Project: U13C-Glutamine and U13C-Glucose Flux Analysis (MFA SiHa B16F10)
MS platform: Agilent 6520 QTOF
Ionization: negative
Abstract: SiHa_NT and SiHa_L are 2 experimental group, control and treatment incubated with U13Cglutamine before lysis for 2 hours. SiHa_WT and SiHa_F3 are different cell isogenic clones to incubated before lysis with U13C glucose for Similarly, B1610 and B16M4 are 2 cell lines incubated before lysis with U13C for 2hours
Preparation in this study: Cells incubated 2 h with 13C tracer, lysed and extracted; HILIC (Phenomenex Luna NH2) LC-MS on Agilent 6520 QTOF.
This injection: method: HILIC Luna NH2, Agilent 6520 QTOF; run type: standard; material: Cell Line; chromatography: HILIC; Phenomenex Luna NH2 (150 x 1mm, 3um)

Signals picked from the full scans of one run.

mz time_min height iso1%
518.847 31.49 8.2e2 -
138.936 31.49 8.1e2 -
175.162 31.49 7.8e2 -
259.111 31.49 7.6e2 -
192.069 31.53 1.1e3 -
967.998 31.53 1.0e3 -
312.987 31.53 8.1e2 -
691.982 31.54 9.7e2 -
1176.239 31.54 7.9e2 -
263.105 31.54 7.7e2 -
311.901 31.54 7.5e2 -
335.035 31.56 7.8e2 -
196.902 31.58 8.8e2 -
327.030 31.58 8.5e2 -
286.106 31.58 8.4e2 -
312.903 31.59 9.0e2 -
418.077 31.63 9.7e2 -
409.241 31.64 1.4e3 -
209.068 31.64 1.1e3 -
413.821 31.64 7.2e2 -
535.808 31.66 1.1e3 -
276.101 31.66 8.1e2 -
494.947 31.66 7.8e2 -
209.933 31.68 8.5e2 -
121.030 31.68 7.9e2 -
479.175 31.68 7.7e2 -
407.165 31.69 7.4e2 -
326.029 31.71 1.3e3 -
272.105 31.73 7.3e2 -
325.030 31.74 1.2e3 -
435.087 31.74 1.2e3 -
199.169 31.74 8.4e2 -
409.236 31.76 1.2e3 41
277.120 31.76 8.2e2 -
265.006 31.76 7.3e2 -
120.037 31.78 1.7e3 -
261.059 31.78 9.2e2 -
274.881 31.81 1.3e3 -
202.056 31.81 9.5e2 -
205.157 31.83 7.8e2 -
